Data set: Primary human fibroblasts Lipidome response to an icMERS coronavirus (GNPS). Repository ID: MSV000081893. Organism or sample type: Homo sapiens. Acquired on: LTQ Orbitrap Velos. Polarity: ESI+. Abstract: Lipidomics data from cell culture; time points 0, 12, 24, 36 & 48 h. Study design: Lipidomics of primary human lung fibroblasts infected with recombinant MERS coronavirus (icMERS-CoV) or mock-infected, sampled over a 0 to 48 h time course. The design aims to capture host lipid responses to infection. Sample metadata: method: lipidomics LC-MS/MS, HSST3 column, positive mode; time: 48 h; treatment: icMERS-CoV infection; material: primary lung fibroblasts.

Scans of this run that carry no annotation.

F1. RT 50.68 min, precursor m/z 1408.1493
686.7634 33
703.6958 657
704.6846 999
705.6654 427
886.7429 359
887.7810 743
888.7584 403

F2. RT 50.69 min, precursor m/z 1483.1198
703.6942 517
780.6926 814
794.7222 100
963.7416 999
964.4596 34

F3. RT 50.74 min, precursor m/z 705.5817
184.0732 999
185.0767 268
186.0774 112

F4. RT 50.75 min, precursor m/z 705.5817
184.1111 999
185.0905 251
186.0729 63
686.6913 106
687.7224 104

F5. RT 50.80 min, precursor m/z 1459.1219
703.6569 505
756.6481 723
770.6809 85
939.7205 999

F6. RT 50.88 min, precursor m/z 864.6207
112.9021 39
124.9987 50
125.0937 55
184.0729 999
185.0769 67
198.9797 55
201.1099 37
202.8232 41
207.1345 48
233.0680 431
258.1263 46
371.3342 48
378.1273 43
393.4387 46
552.6019 48
569.8228 45
572.6689 41
591.1326 43
599.9629 60
611.4433 44
832.5397 49

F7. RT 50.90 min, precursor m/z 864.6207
184.1598 61
233.0652 39
507.4423 36
514.9559 38
523.6577 54
552.7460 63
610.6639 41
633.5805 30
679.6614 74
680.6465 999
734.7690 64
735.7323 39
778.1139 45
783.5753 33
805.8236 35
806.8010 50
807.7633 170
833.6802 160
835.9034 31
847.7291 381
848.6594 77

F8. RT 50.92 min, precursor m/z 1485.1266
703.6708 514
704.6818 476
705.6824 149
780.7173 510
781.6848 815
782.6815 606
794.7373 47
795.7329 113
796.6877 61
963.7468 506
964.7545 999
965.7469 843
966.4424 42

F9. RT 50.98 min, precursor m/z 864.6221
522.6667 51
540.6697 83
609.7215 60
679.6910 999
680.5688 32
719.6853 45
733.7349 42
766.7766 35
806.7057 141
832.7552 32
846.7571 281
847.7563 100

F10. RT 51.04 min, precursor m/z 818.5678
184.0403 999
235.0630 134
633.8170 38
759.5425 432
800.7838 61

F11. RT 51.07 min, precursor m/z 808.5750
184.0418 999
185.0419 248
186.0038 71
227.1737 118
255.2156 270
283.2642 195
537.4308 35
621.5325 54
650.5096 69
666.5554 42

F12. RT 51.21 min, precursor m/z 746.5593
184.0804 999
185.0705 238
186.0862 81
687.6534 37
